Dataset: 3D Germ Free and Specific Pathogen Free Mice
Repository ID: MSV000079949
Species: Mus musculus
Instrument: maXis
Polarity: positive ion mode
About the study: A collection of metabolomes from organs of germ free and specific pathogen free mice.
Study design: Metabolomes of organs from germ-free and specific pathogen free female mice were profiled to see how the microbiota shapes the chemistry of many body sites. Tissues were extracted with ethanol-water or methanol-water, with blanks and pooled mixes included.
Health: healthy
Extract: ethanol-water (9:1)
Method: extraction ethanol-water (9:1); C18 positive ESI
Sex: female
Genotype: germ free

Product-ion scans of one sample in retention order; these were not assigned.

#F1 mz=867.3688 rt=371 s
123.045:8 140.149:7 182.115:6 249.108:9 263.101:8 306.864:8 322.916:6 328.094:7 379.276:7 432.408:7 437.188:17 438.256:9 450.850:6 451.298:7 452.993:8 453.166:100 454.168:40 455.167:18 456.174:7 475.130:6 518.972:6 552.836:7 611.927:6 638.085:6 665.781:6 687.143:7 719.989:6 735.309:9

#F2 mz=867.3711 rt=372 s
195.919:5 237.145:3 239.041:3 281.884:3 289.950:3 315.193:3 345.756:4 395.074:3 428.931:4 437.201:11 438.193:6 442.858:4 453.065:5 453.168:100 453.234:10 454.169:35 454.818:3 455.022:4 455.172:16 457.170:4 483.164:4 539.563:4 551.131:4 554.824:5 591.130:4 597.036:4 597.876:4 787.056:4

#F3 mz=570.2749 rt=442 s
95.082:11 102.035:12 124.938:20 127.115:13 142.949:14 155.013:12 216.985:11 227.199:14 259.198:17 313.280:11 321.046:12 326.221:11 371.179:12 377.865:12 391.195:12 403.075:11 423.146:11 459.323:12 465.234:26 465.302:12 466.240:16 483.245:100 484.246:52 485.249:29 488.292:13 535.227:12 567.301:13 570.279:33

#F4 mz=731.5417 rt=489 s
90.073:15 149.864:20 164.942:18 167.079:14 182.209:14 184.075:58 185.078:17 187.025:15 202.038:19 263.192:16 265.279:16 271.103:21 303.153:15 339.289:26 343.218:16 351.193:15 355.202:15 358.954:18 369.267:15 375.304:16 377.266:100 378.276:14 379.149:18 399.218:16 430.695:17 479.200:16 515.262:17 573.008:15

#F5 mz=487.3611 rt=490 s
138.129:11 142.938:12 147.089:10 164.925:9 173.080:11 175.100:11 193.081:14 206.987:12 207.084:11 219.956:11 247.055:15 250.067:11 256.110:12 264.267:11 289.166:9 300.294:11 317.265:9 352.177:14 372.180:14 388.245:9 389.174:10 390.163:10 405.298:12 429.257:10 445.285:9 470.976:12 485.303:17 487.358:100

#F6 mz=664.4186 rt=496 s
89.061:13 163.069:11 163.107:12 181.068:10 184.074:100 185.075:18 185.113:12 247.214:17 277.016:10 279.234:10 287.152:14 297.130:10 311.141:11 311.176:10 321.244:10 323.120:10 335.284:10 343.211:10 347.263:9 349.271:13 355.295:9 431.100:12 481.383:10 495.271:10 517.280:12 537.387:10 546.346:11 664.423:13

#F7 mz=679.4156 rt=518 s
81.072:9 97.103:11 148.982:8 164.928:10 184.075:21 236.078:11 257.142:9 263.136:9 269.132:9 297.095:9 311.050:9 315.921:9 321.241:14 321.285:9 324.189:15 327.691:10 340.957:10 349.151:11 350.274:11 363.250:10 375.288:9 379.281:15 394.150:9 427.282:9 449.160:10 496.285:9 660.391:9 679.416:100

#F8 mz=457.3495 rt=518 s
91.057:11 118.088:8 129.061:10 135.046:9 137.133:5 156.129:7 165.114:7 173.096:7 174.984:5 179.139:7 181.084:6 189.162:6 195.027:8 213.088:10 263.155:8 268.083:5 293.165:7 313.280:8 351.174:7 357.145:7 357.314:8 371.256:6 392.254:8 393.129:8 419.291:6 454.865:9 455.298:7 457.348:100

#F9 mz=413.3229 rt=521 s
95.090:19 97.101:12 119.099:9 125.024:9 135.076:9 140.065:9 140.965:11 142.999:9 170.812:15 177.059:10 177.091:11 187.109:13 191.177:12 195.119:12 239.074:12 240.025:9 240.947:9 269.305:9 299.223:12 303.132:11 311.218:12 333.289:10 353.252:9 357.257:10 363.297:13 395.331:10 411.149:11 413.322:100

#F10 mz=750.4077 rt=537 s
156.141:13 164.931:11 184.074:11 264.076:10 299.169:10 301.805:11 325.138:12 333.246:11 334.012:11 339.297:12 355.070:12 359.259:11 372.149:10 417.104:12 446.724:10 459.094:12 475.274:13 553.323:12 568.397:12 591.479:12 629.903:12 709.373:100 710.385:21 711.376:41 711.443:12 712.396:18 715.474:13 748.593:12

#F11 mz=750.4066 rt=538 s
164.938:14 177.068:12 185.076:25 193.125:15 200.957:12 223.146:16 224.020:12 226.981:14 273.116:12 284.816:15 321.293:13 321.988:14 323.295:12 345.144:13 364.254:14 365.127:12 399.206:13 439.115:13 521.358:12 577.562:15 589.456:12 606.542:18 709.383:100 710.382:57 711.380:29 713.511:13 727.415:12 748.495:12

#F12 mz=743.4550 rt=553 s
115.966:2 177.112:3 184.070:4 185.073:4 186.113:3 189.931:3 267.189:3 302.963:3 306.280:2 310.153:2 333.888:3 344.785:2 360.187:2 361.267:3 375.272:2 381.107:4 383.223:100 383.294:3 383.696:2 384.225:18 385.222:12 386.215:2 387.282:2 389.194:3 405.307:3 419.369:3 537.386:3 669.331:2

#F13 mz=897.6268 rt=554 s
126.046:8 181.079:8 208.003:8 219.108:9 224.011:8 288.163:9 311.159:9 331.257:8 357.160:9 370.797:9 374.000:10 379.144:8 383.224:24 384.226:11 385.173:9 385.221:15 385.325:9 423.269:8 424.296:8 432.198:8 533.257:8 535.132:11 537.394:100 537.484:8 538.394:33 539.394:17 540.400:8 605.019:10

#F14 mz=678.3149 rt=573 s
88.981:11 95.088:10 131.086:12 134.999:13 146.084:11 167.087:10 174.146:12 175.108:10 197.076:9 273.063:10 277.138:10 318.984:10 324.268:13 340.128:10 341.139:13 369.202:9 377.278:10 497.105:15 506.724:10 537.393:100 537.839:9 538.394:56 539.292:10 540.399:11 540.946:9 590.213:9 662.503:10 676.509:12

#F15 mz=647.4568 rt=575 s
109.107:19 132.107:17 138.140:17 145.924:14 147.122:15 164.917:15 188.938:14 193.977:19 203.144:20 231.093:19 286.818:17 291.116:16 323.164:19 335.219:18 339.241:14 341.162:17 343.122:15 349.232:18 360.092:14 385.223:17 385.312:19 405.133:15 408.907:19 441.293:34 442.288:19 478.273:19 527.360:15 647.456:100

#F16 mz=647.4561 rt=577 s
113.132:11 130.159:11 132.107:11 135.071:12 147.116:12 231.144:12 249.180:11 265.094:14 319.126:14 321.241:12 325.127:11 361.307:12 397.095:13 403.386:11 421.324:13 441.289:19 441.341:10 450.285:10 478.250:11 507.358:11 559.859:11 568.408:12 582.198:12 585.493:12 592.396:10 644.337:16 645.513:14 647.458:100

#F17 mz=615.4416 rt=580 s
85.066:8 101.071:13 101.099:13 115.083:10 121.062:8 138.135:8 147.081:11 165.096:9 177.136:9 178.974:12 188.108:10 261.967:9 263.130:8 289.135:9 291.279:8 293.222:8 314.167:9 329.099:8 329.125:8 337.358:8 341.206:8 355.313:9 377.262:8 445.078:9 522.960:8 572.583:9 613.423:8 615.440:100

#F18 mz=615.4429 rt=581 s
113.134:8 115.039:7 139.078:7 155.179:5 180.940:6 181.081:7 203.150:9 247.033:7 247.207:6 257.148:6 311.078:6 315.190:5 324.157:6 333.197:7 377.212:6 381.192:5 409.136:6 419.299:5 462.097:5 510.143:6 542.505:8 577.389:6 600.173:6 612.577:5 613.317:6 613.606:8 613.665:7 615.441:100

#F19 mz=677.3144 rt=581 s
101.056:9 115.083:12 162.061:9 165.012:10 166.101:12 166.130:8 187.153:8 281.100:8 285.097:7 298.193:11 301.183:7 311.292:9 335.241:8 356.303:9 361.323:11 369.221:9 387.184:10 419.401:10 423.199:9 507.252:7 537.393:100 538.395:48 539.391:16 540.389:11 541.394:8 617.344:8 674.462:10 675.456:11

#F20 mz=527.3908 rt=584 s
111.082:10 131.083:6 137.091:8 143.014:8 152.060:7 164.928:8 177.115:8 177.160:8 184.068:7 191.179:8 269.161:6 281.167:7 300.073:8 307.156:10 311.288:6 312.253:7 312.299:6 317.279:6 323.276:9 329.316:6 375.323:7 446.417:7 467.840:8 472.422:6 481.272:8 508.232:7 525.240:7 527.390:100

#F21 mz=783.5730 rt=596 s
124.092:6 139.013:6 146.977:6 182.932:5 184.074:57 189.236:6 234.264:6 267.059:7 275.882:7 309.222:6 336.217:8 343.292:8 355.808:7 389.335:14 391.278:17 392.309:6 393.296:100 394.301:16 395.234:10 395.311:9 397.286:12 413.266:49 413.349:6 414.265:13 460.692:6 507.055:6 617.418:6 642.578:6

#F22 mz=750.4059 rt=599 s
74.037:9 105.073:9 117.092:10 184.075:12 209.074:11 209.111:10 233.034:9 253.115:9 255.146:10 257.224:11 283.053:10 291.238:12 327.152:10 333.256:12 361.300:12 387.274:12 414.262:9 537.373:10 537.405:13 539.393:9 631.655:11 709.381:100 710.390:64 710.483:13 711.383:44 712.387:18 747.849:17 748.760:9

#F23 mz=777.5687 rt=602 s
115.111:15 117.088:13 125.131:15 147.016:15 155.181:16 173.119:15 184.072:100 185.080:19 194.118:14 204.111:14 229.139:17 233.177:25 243.286:14 254.842:14 258.939:14 268.145:14 302.074:14 323.140:13 375.246:13 389.409:16 402.134:16 417.335:14 455.162:17 538.392:13 605.542:14 690.634:13 775.879:27 777.573:49

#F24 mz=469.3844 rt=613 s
95.049:8 97.062:9 105.065:11 107.966:10 119.086:8 142.950:12 167.102:11 171.135:8 183.072:10 193.131:10 219.214:8 241.123:8 242.279:10 263.146:8 267.014:10 277.225:8 279.184:9 301.134:10 329.154:9 331.184:8 351.733:9 371.203:10 411.198:11 423.727:9 432.388:8 466.343:9 467.334:8 469.386:100

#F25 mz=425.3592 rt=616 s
88.098:11 91.108:8 97.063:8 112.117:8 123.042:6 135.004:9 135.115:7 139.111:8 153.130:9 154.071:6 205.180:11 209.085:8 216.055:6 223.062:11 233.155:13 243.096:7 293.161:7 295.148:8 323.144:8 323.251:7 324.327:9 353.166:8 361.353:7 386.179:7 405.377:7 411.790:7 423.232:9 425.357:100

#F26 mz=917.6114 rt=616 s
111.046:17 140.114:21 235.169:16 259.220:24 303.115:16 305.990:16 371.780:17 375.947:16 389.333:16 415.174:100 416.177:34 417.192:18 471.237:72 472.242:23 527.299:87 527.364:33 528.305:48 563.228:24 564.218:23 581.230:41 583.244:23 619.288:35 637.300:75 638.292:16 675.358:45 693.365:37 732.411:20 761.316:15

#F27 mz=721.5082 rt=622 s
118.095:13 184.068:20 256.960:13 361.262:13 370.131:13 395.295:12 411.298:13 453.201:12 459.366:15 489.361:15 495.266:21 496.261:18 496.409:13 543.061:18 551.330:56 551.433:15 552.326:29 553.329:14 575.551:13 607.395:47 608.390:31 659.498:13 663.250:14 663.450:48 664.464:26 664.583:13 685.437:100 719.482:19

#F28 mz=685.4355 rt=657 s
56.919:9 80.948:9 95.088:10 99.079:9 158.968:8 200.122:8 209.117:11 275.252:8 281.103:9 288.164:7 301.217:8 348.218:7 351.729:10 363.199:8 385.090:8 386.245:7 395.208:8 417.229:9 420.272:10 479.342:8 496.328:10 543.347:8 547.265:8 681.558:8 683.422:12 683.508:12 683.588:8 685.434:100

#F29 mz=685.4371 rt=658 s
123.043:10 124.095:10 147.045:9 165.063:9 175.129:10 203.000:11 215.142:10 221.140:9 250.004:11 252.983:9 308.947:9 335.198:10 337.169:13 343.178:10 409.181:10 410.288:10 433.315:10 519.372:9 539.330:11 548.365:10 569.415:9 608.394:9 641.486:9 641.547:10 682.521:9 683.369:11 683.663:10 685.437:100

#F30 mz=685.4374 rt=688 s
123.083:9 138.906:8 158.964:11 160.036:10 168.991:10 180.895:8 201.011:10 206.890:9 261.062:9 287.119:9 293.030:9 301.115:8 309.168:9 328.135:9 334.249:10 378.199:11 379.143:9 439.391:8 448.871:11 473.686:11 481.301:9 526.847:9 527.244:8 551.517:13 683.270:9 683.445:9 683.579:11 685.436:100

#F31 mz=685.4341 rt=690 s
87.043:12 95.086:16 96.922:13 113.075:15 124.090:26 126.093:12 153.052:15 161.083:15 162.995:17 189.110:15 191.026:18 218.926:12 247.177:14 279.187:12 288.936:13 291.079:13 296.856:15 313.213:12 327.012:12 354.986:16 410.215:12 415.198:14 515.370:14 557.469:12 570.362:15 683.532:12 683.623:14 685.436:100

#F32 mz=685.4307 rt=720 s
87.045:8 97.098:9 149.019:8 193.113:9 220.997:8 229.006:8 245.145:8 251.129:10 262.913:8 265.177:10 296.957:9 319.221:10 320.035:9 342.047:8 381.307:8 427.251:8 433.280:9 443.388:9 458.798:9 487.274:10 509.354:9 559.435:8 559.595:9 575.268:8 617.537:10 631.158:9 682.521:11 685.431:100

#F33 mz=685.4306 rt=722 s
123.090:10 184.885:9 215.062:10 220.996:11 226.955:11 242.847:10 282.319:9 298.095:10 324.086:11 324.151:12 343.094:12 343.234:19 361.154:12 371.096:12 393.292:10 399.223:11 407.880:11 412.308:9 414.203:11 432.104:10 496.263:17 503.406:11 522.375:10 531.446:13 624.979:10 683.351:16 683.449:12 685.429:100

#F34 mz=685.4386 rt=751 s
137.131:10 151.148:11 158.964:10 197.091:11 202.093:10 206.897:11 207.028:11 263.055:10 284.961:11 289.121:12 289.161:10 342.058:11 343.224:16 345.005:10 355.066:20 355.094:10 401.105:10 427.043:10 431.082:16 440.205:11 443.276:11 457.327:13 485.205:11 552.831:12 620.374:10 666.453:11 671.574:11 685.439:100

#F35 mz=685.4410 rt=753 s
95.089:7 133.090:10 134.092:8 139.150:8 200.947:7 210.123:11 216.924:8 219.101:7 223.171:8 231.101:7 266.899:8 270.032:7 309.285:8 311.224:10 318.976:7 321.242:7 328.324:8 329.925:7 339.102:8 347.299:8 362.275:8 363.123:8 380.985:7 413.874:8 456.117:8 511.374:8 653.473:7 685.438:100

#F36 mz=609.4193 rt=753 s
166.139:11 167.044:12 197.072:12 204.190:11 213.038:12 225.082:14 244.840:13 259.128:12 268.330:12 275.129:12 281.069:14 282.318:44 283.324:12 284.908:11 286.306:13 310.314:12 371.796:12 401.237:11 478.529:11 479.578:13 482.530:18 520.585:28 538.592:11 567.497:11 582.334:14 604.501:12 607.284:12 609.419:100

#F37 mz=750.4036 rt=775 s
117.090:10 133.082:12 191.025:13 205.103:12 216.920:10 233.109:11 234.002:10 256.822:10 273.108:11 292.130:12 325.169:10 346.947:14 357.147:10 392.922:10 408.809:11 419.192:11 561.011:10 709.376:100 709.460:10 710.381:67 711.377:75 711.468:10 712.378:38 712.465:11 746.844:11 747.495:16 747.862:11 748.852:20

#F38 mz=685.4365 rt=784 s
119.091:14 148.985:11 150.067:12 173.115:11 216.926:13 219.054:10 221.117:10 223.173:12 229.149:11 243.848:11 250.140:12 255.936:10 269.271:10 271.277:10 275.095:11 288.151:10 300.816:10 321.201:10 329.202:11 331.156:10 335.898:10 385.260:13 425.285:10 480.207:11 481.131:13 482.274:10 683.547:14 685.441:100
